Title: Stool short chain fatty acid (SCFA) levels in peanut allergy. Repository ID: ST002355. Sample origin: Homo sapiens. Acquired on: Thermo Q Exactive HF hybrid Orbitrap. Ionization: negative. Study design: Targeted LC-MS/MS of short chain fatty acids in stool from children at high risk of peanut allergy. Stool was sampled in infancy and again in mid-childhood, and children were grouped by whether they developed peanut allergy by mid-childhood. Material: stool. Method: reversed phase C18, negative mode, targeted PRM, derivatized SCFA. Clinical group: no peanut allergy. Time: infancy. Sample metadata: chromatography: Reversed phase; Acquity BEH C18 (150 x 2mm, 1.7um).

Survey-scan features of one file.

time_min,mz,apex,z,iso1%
4.06,378.7787,2.3e4,-,-
4.06,388.8418,2.0e4,-,-
4.06,236.8574,1.2e4,-,-
4.06,206.8397,1.1e4,-,-
4.07,233.8560,2.6e4,-,-
4.07,474.8343,2.5e4,-,-
4.07,195.9241,2.0e4,-,-
4.07,235.9088,1.2e4,-,-
4.07,232.8585,1.2e4,-,-
4.07,357.8574,2.6e4,-,-
4.07,213.8728,2.1e4,-,-
4.07,200.8803,2.0e4,-,-
4.07,189.8504,2.0e4,-,-
4.07,195.9270,1.8e4,-,-
4.07,410.8427,1.7e4,-,-
4.07,154.9227,1.6e4,-,-
4.07,363.8759,1.5e4,-,-
4.07,200.8896,1.8e4,-,-
4.07,213.8871,1.8e4,-,-
4.07,181.9312,1.8e4,-,-
4.07,207.8777,1.7e4,-,-
4.07,204.9364,1.6e4,-,-
4.07,458.8620,1.5e4,-,-
4.07,337.8625,1.5e4,-,-
4.07,325.8680,1.2e4,-,-
4.08,339.9086,2.5e4,-,-
4.08,184.8966,2.4e4,-,-
4.08,337.8891,2.2e4,-,-
4.08,387.8341,2.0e4,-,-
4.08,367.8153,1.8e4,-,-
4.08,423.8498,1.6e4,-,-
4.08,447.8271,1.5e4,-,-
4.08,254.8801,1.5e4,-,-
4.08,246.8955,1.4e4,-,-
4.08,358.8103,1.3e4,-,-
4.08,247.8901,1.2e4,-,-
4.08,465.8243,1.1e4,-,-
4.08,159.8859,1.1e4,-,-
4.08,211.0971,1.0e4,-,-
4.08,223.9018,2.2e4,-,-
4.08,408.8479,1.9e4,-,-
4.08,266.8823,1.9e4,-,-
4.08,186.8920,1.8e4,-,-
4.08,301.8236,1.7e4,-,-
4.08,314.8506,1.5e4,-,-
4.08,312.8879,1.3e4,-,-
4.08,286.9123,1.3e4,-,-
4.08,247.8847,1.2e4,-,-
4.08,319.8891,1.1e4,-,-
4.09,264.9093,2.5e4,-,-
4.09,244.9003,2.5e4,-,-
4.09,211.9140,2.4e4,-,-
4.09,306.8592,2.2e4,-,-
4.09,320.8709,1.9e4,-,-
4.09,281.9142,1.8e4,-,-
4.09,278.8532,1.6e4,-,-
4.09,346.8672,1.6e4,-,-
4.09,274.8589,1.4e4,-,-
4.09,153.9323,1.4e4,-,-
4.09,196.9461,1.3e4,-,-
4.09,213.8967,1.2e4,-,-
4.09,333.8951,1.1e4,-,-
4.09,349.9016,1.0e4,-,-
4.09,374.8467,1.0e4,-,-
4.09,263.8894,2.4e4,-,-
4.09,235.9903,2.1e4,-,-
4.09,398.8867,1.9e4,-,-
4.09,268.8684,1.9e4,-,-
4.09,369.8609,1.6e4,-,-
4.09,345.8939,1.4e4,-,-
4.09,172.8705,1.2e4,-,-
4.09,439.8143,1.1e4,-,-
4.09,332.8969,1.1e4,-,-
4.09,248.9801,1.1e4,-,-
4.09,248.9218,9.9e3,-,-
4.09,387.8757,8.9e3,-,-
4.10,392.8699,1.9e4,-,-
4.10,242.8872,1.7e4,-,-
4.10,273.9234,1.6e4,-,-
4.10,188.8558,1.3e4,-,-
4.10,166.9425,1.2e4,-,-
4.10,261.9142,1.2e4,-,-
4.10,346.8019,1.1e4,-,-
4.10,264.9138,9.9e3,-,-
4.11,286.9081,2.3e4,-,-
4.11,171.0192,1.8e4,-,-
4.11,164.8947,1.5e4,-,-
4.11,169.9067,1.2e4,-,-
4.11,171.8309,1.0e4,-,-
4.11,464.8786,1.3e4,-,-
4.11,437.8309,9.5e3,-,-
4.12,334.8698,1.4e4,-,-
4.12,344.8220,1.3e4,-,-
4.12,249.9187,1.2e4,-,-
4.12,355.8936,1.1e4,-,-
4.12,154.0136,1.1e4,-,-
4.12,279.9019,1.1e4,-,-
4.12,282.9537,1.8e4,-,-
4.12,383.8514,1.5e4,-,-
4.12,235.8631,1.5e4,-,-
4.12,311.9345,1.3e4,-,-
4.12,316.8873,1.1e4,-,-
4.12,277.9066,2.6e4,-,-
4.12,259.8162,2.2e4,-,-
4.12,420.8597,2.1e4,-,-
4.12,195.9065,1.7e4,-,-
4.12,359.8527,1.5e4,-,-
4.12,211.8304,1.5e4,-,-
4.12,269.9062,1.2e4,-,-
4.12,417.9252,1.1e4,-,-
4.12,484.8344,9.6e3,-,-
4.12,305.8756,9.5e3,-,-
4.12,292.8702,9.3e3,-,-
4.12,211.9076,8.3e3,-,-
4.13,225.9153,2.1e4,-,-
4.13,333.8972,1.4e4,-,-
4.13,426.8071,1.4e4,-,-
4.13,427.8585,2.4e4,-,-
4.13,190.8878,2.2e4,-,-
4.13,179.8412,2.0e4,-,-
4.13,321.9426,1.8e4,-,-
4.13,411.8937,1.5e4,-,-
4.13,492.8058,1.5e4,-,-
4.14,237.8971,1.9e4,-,-
4.14,393.8497,1.1e4,-,-
4.14,327.9740,2.5e4,-,-
4.15,321.9037,2.0e4,-,-
4.15,323.9005,1.9e4,-,-
4.15,429.8598,1.8e4,-,-
4.15,345.8643,1.3e4,-,-
4.15,276.9221,1.2e4,-,-
4.15,319.9836,1.2e4,-,-
4.15,405.8764,1.1e4,-,-
4.15,177.9402,1.1e4,-,-
4.15,242.8745,1.1e4,-,-
4.15,414.7896,9.9e3,-,-
4.15,410.8126,2.2e4,-,-
4.15,299.9908,2.2e4,-,-
4.15,388.8914,2.0e4,-,-
4.15,267.8870,1.8e4,-,-
4.15,418.8460,1.4e4,-,-
4.15,345.8940,1.2e4,-,-
4.15,182.9879,1.1e4,-,-
4.15,206.8397,1.0e4,-,-
4.15,161.9248,9.6e3,-,-
4.15,160.9124,8.9e3,-,-
4.16,223.9018,2.0e4,-,-
4.16,235.8607,2.0e4,-,-
4.16,233.9989,1.1e4,-,-
4.16,288.9146,9.2e3,-,-
4.16,234.9340,8.0e3,-,-
4.16,327.8597,7.9e3,-,-
4.16,279.9547,2.4e4,-,-
4.16,237.8972,2.3e4,-,-
4.16,282.9496,1.9e4,-,-
4.16,170.8324,1.8e4,-,-
4.16,334.8603,1.2e4,-,-
4.16,264.9139,9.3e3,-,-
4.16,214.8920,8.6e3,-,-
4.17,363.1425,2.5e4,-,-
4.17,377.8671,2.4e4,-,-
4.17,377.8576,1.5e4,-,-
4.17,169.0498,1.1e4,-,-
4.17,355.8555,9.9e3,-,-
4.18,172.9289,8.5e3,-,-
4.18,255.0332,7.6e3,-,-
4.18,291.8746,2.0e4,-,-
4.18,235.9622,1.3e4,-,-
4.18,216.9090,1.2e4,-,-
4.18,482.8119,8.9e3,-,-
4.18,216.0127,2.3e4,-,-
4.18,190.0140,2.3e4,-,-
4.18,365.8892,1.6e4,-,-
4.18,171.8311,1.6e4,-,-
4.18,171.0267,1.4e4,-,-
4.18,208.8367,1.3e4,-,-
4.18,272.8899,1.2e4,-,-
4.18,168.9475,1.1e4,-,-
4.18,154.0136,7.2e3,-,-
4.19,297.9008,2.6e4,-,-
4.19,399.9199,2.2e4,-,-
4.19,223.9017,1.8e4,-,-
4.19,183.9124,1.2e4,-,-
4.19,237.9243,1.1e4,-,-
4.19,279.9019,1.0e4,-,-
4.19,316.8968,9.6e3,-,-
4.19,163.9405,2.2e4,-,-
4.19,160.9134,1.1e4,-,-
4.19,200.9400,1.0e4,-,-
4.19,433.8367,8.6e3,-,-
4.19,332.8969,6.9e3,-,-
4.20,345.9018,1.0e4,-,-
4.20,333.8976,1.2e4,-,-
4.20,211.0971,9.1e3,-,-
4.20,186.8874,8.4e3,-,-
4.20,388.8003,8.0e3,-,-
4.21,219.8451,1.3e4,-,-
4.21,249.9187,1.0e4,-,-
4.21,365.8491,9.9e3,-,-
4.22,301.9343,1.5e4,-,-
4.22,299.8508,1.3e4,-,-
4.22,282.8800,9.3e3,-,-
4.22,363.8932,8.7e3,-,-
4.22,221.8421,8.7e3,-,-
4.22,249.9047,8.5e3,-,-
4.22,177.9402,7.6e3,-,-
4.22,237.8974,1.6e4,-,-
4.22,219.9309,1.2e4,-,-
4.22,237.9073,6.8e3,-,-
4.22,323.1111,1.6e4,-,-
4.22,304.9177,1.3e4,-,-
4.22,299.8412,1.2e4,-,-
4.22,174.0013,1.1e4,-,-
4.22,283.9293,1.1e4,-,-
4.22,255.9508,9.9e3,-,-
4.22,389.8917,9.8e3,-,-
4.22,334.8603,8.5e3,-,-
4.22,354.8961,8.1e3,-,-
4.22,322.8633,8.0e3,-,-
4.22,214.8920,7.6e3,-,-
4.23,370.8867,1.6e4,-,-
4.23,174.9139,1.4e4,-,-
4.23,185.0425,1.3e4,-,-
4.23,242.8873,1.3e4,-,-
4.23,239.8965,1.1e4,-,-
4.23,295.9053,1.1e4,-,-
4.23,298.9402,1.0e4,-,-
4.23,339.9117,9.2e3,-,-
4.23,327.8596,8.6e3,-,-
4.23,186.9386,8.6e3,-,-
4.23,264.9138,7.7e3,-,-
4.23,414.7896,7.5e3,-,-
4.24,287.9060,1.9e4,-,-
4.24,204.8923,1.4e4,-,-
4.24,263.1150,1.2e4,-,-
4.24,355.8554,1.0e4,-,-
4.24,353.8562,9.2e3,-,-
4.24,220.9235,8.0e3,-,-
4.24,319.8886,7.7e3,-,-
4.24,223.9018,1.8e4,-,-
4.24,250.9646,8.3e3,-,-
4.24,223.9178,7.9e3,-,-
4.24,391.8881,7.4e3,-,-
4.25,194.9265,9.3e3,-,-
4.25,291.8651,2.2e4,-,-
4.25,319.1160,1.8e4,-,-
4.25,231.8710,1.3e4,-,-
4.25,362.9027,1.0e4,-,-
4.26,171.8311,1.4e4,-,-
4.26,156.9866,1.1e4,-,-
4.26,247.8847,9.5e3,-,-
4.26,160.9143,9.5e3,-,-
4.26,169.9067,9.0e3,-,-
4.26,234.9340,8.5e3,-,-
4.26,259.9095,1.0e4,-,-
4.26,346.8019,1.0e4,-,-
4.26,255.0332,9.0e3,-,-
4.26,173.1176,7.6e3,-,-
4.26,430.8624,6.8e3,-,-
4.27,333.8776,9.0e3,-,-
4.27,195.9271,8.2e3,-,-
4.27,363.8697,1.5e4,-,-
4.27,411.8549,1.2e4,-,-
4.27,186.1129,9.5e3,-,-
4.27,213.0222,9.2e3,-,-
4.27,226.8974,6.8e3,-,-
4.28,194.9364,1.5e4,-,-
4.28,174.9965,1.4e4,-,-
4.28,200.8802,9.3e3,-,-
4.28,223.9178,8.0e3,-,-
4.28,359.8621,7.3e3,-,-
4.28,272.8804,9.7e3,-,-
4.28,181.0158,9.0e3,-,-
4.28,168.9481,8.7e3,-,-
4.28,265.9277,8.6e3,-,-
4.29,281.8548,9.4e3,-,-
4.29,172.9818,7.6e3,-,-
4.29,210.9366,7.2e3,-,-
4.29,192.8898,9.5e3,-,-
4.29,249.9048,8.8e3,-,-
4.29,200.1286,8.1e3,-,-
4.30,244.8879,1.3e4,-,-
4.30,328.8948,1.8e4,-,-
4.30,187.0137,1.5e4,-,-
4.30,171.8311,1.3e4,-,-
4.30,159.9643,1.3e4,-,-
4.30,417.9252,1.0e4,-,-
4.30,186.8920,9.8e3,-,-
4.30,194.9266,9.1e3,-,-
4.30,186.8874,8.1e3,-,-
4.30,250.9156,7.8e3,-,-
4.30,360.8576,7.8e3,-,-
4.30,433.8711,2.6e4,-,-
4.30,308.8902,9.0e3,-,-
4.30,323.9093,8.4e3,-,-
4.30,240.1261,7.4e3,-,-
4.30,172.8671,7.3e3,-,-
4.30,421.8430,7.1e3,-,-
4.30,150.9335,6.8e3,-,-
4.31,191.9311,9.3e3,-,-
4.31,157.0861,7.8e3,-,-
4.31,443.8657,2.2e4,-,-
4.31,174.9146,1.5e4,-,-
4.31,216.8983,1.1e4,-,-
4.31,295.9053,9.9e3,-,-
4.31,353.8568,9.5e3,-,-
4.31,314.8739,8.1e3,-,-
4.31,200.9858,7.7e3,-,-
4.32,235.8620,1.9e4,-,-
4.32,403.8785,1.9e4,-,-
4.32,351.9010,1.4e4,-,-
4.32,316.8747,1.1e4,-,-
4.32,213.8967,8.9e3,-,-
4.32,216.8889,8.7e3,-,-
4.32,171.9404,8.1e3,-,-
4.32,312.8583,7.5e3,-,-
4.32,363.8762,6.7e3,-,-
4.32,171.8308,1.4e4,-,-
4.33,295.8818,1.3e4,-,-
4.33,201.0763,6.7e3,-,-
4.33,320.9037,2.0e4,-,-
4.33,207.9184,1.5e4,-,-
4.33,180.9296,1.2e4,-,-
4.33,255.0332,1.1e4,-,-
4.33,195.0599,7.2e3,-,-
4.33,240.9025,6.9e3,-,-
4.34,237.8972,1.2e4,-,-
4.34,171.1019,1.2e4,-,-
4.34,255.9509,9.3e3,-,-
4.34,298.9430,8.0e3,-,-
4.34,200.8802,8.0e3,-,-
4.34,199.0970,7.7e3,-,-
4.34,319.8886,7.3e3,-,-
4.34,168.9472,8.9e3,-,-
4.34,391.8882,1.0e4,-,-
4.34,224.8826,8.9e3,-,-
4.34,200.1287,7.8e3,-,-
4.34,273.8847,7.1e3,-,-
4.35,216.9282,1.6e4,-,-
4.35,324.9427,9.4e3,-,-
4.35,180.0407,9.3e3,-,-
4.35,437.8487,1.6e4,-,-
4.35,244.9853,9.9e3,-,-
4.35,436.8773,8.6e3,-,-
4.35,172.9289,8.1e3,-,-
4.35,267.9238,7.8e3,-,-
4.36,156.9149,1.8e4,-,-
4.36,228.9939,1.0e4,-,-
4.36,369.9220,8.8e3,-,-
4.36,192.8898,8.5e3,-,-
4.36,210.9831,8.5e3,-,-
4.36,321.9117,8.3e3,-,-
4.36,298.1045,8.3e3,-,-
4.36,186.9386,8.0e3,-,-
4.36,218.9340,8.0e3,-,-
4.36,414.7897,6.9e3,-,-
4.36,235.9909,1.9e4,-,-
4.36,222.9059,1.5e4,-,-
4.36,181.0163,9.4e3,-,-
4.36,365.8492,7.8e3,-,-
4.36,482.8121,7.1e3,-,-
4.37,259.0137,1.2e4,-,-
4.37,292.8704,8.5e3,-,-
4.37,276.9223,8.2e3,-,-
4.37,214.8920,6.5e3,-,-
4.37,171.8308,1.2e4,-,-
4.37,237.8974,1.2e4,-,-
4.37,325.9065,9.5e3,-,-
4.37,332.9322,8.9e3,-,-
4.37,189.8884,8.4e3,-,-
4.37,215.0921,7.4e3,-,-
4.38,174.9968,1.4e4,-,-
4.38,160.9144,1.2e4,-,-
4.38,223.9019,1.9e4,-,-
4.38,292.9869,1.1e4,-,-
4.38,290.9033,1.1e4,-,-
4.38,298.9420,1.0e4,-,-
4.38,317.9514,9.6e3,-,-
4.38,355.8937,8.6e3,-,-
4.38,191.9304,7.1e3,-,-
4.39,224.9989,2.6e4,-,-
4.39,265.0307,1.7e4,-,-
4.39,162.9116,7.5e3,-,-
4.39,320.8910,6.5e3,-,-
4.39,249.9346,1.1e4,-,-
4.39,359.8623,1.1e4,-,-
4.39,156.9867,1.0e4,-,-
4.39,386.8625,9.9e3,-,-
4.39,168.9480,9.2e3,-,-
4.39,319.8883,7.4e3,-,-
4.39,306.0845,6.2e3,-,-
4.40,305.9177,1.4e4,-,-
4.40,286.9699,1.2e4,-,-
4.40,236.1038,1.1e4,-,-
4.40,172.8295,1.0e4,-,-
4.40,200.9400,9.4e3,-,-
4.40,423.8431,9.1e3,-,-
4.40,464.8788,8.3e3,-,-
4.40,175.0604,5.9e3,-,-
4.40,235.9916,1.7e4,-,-
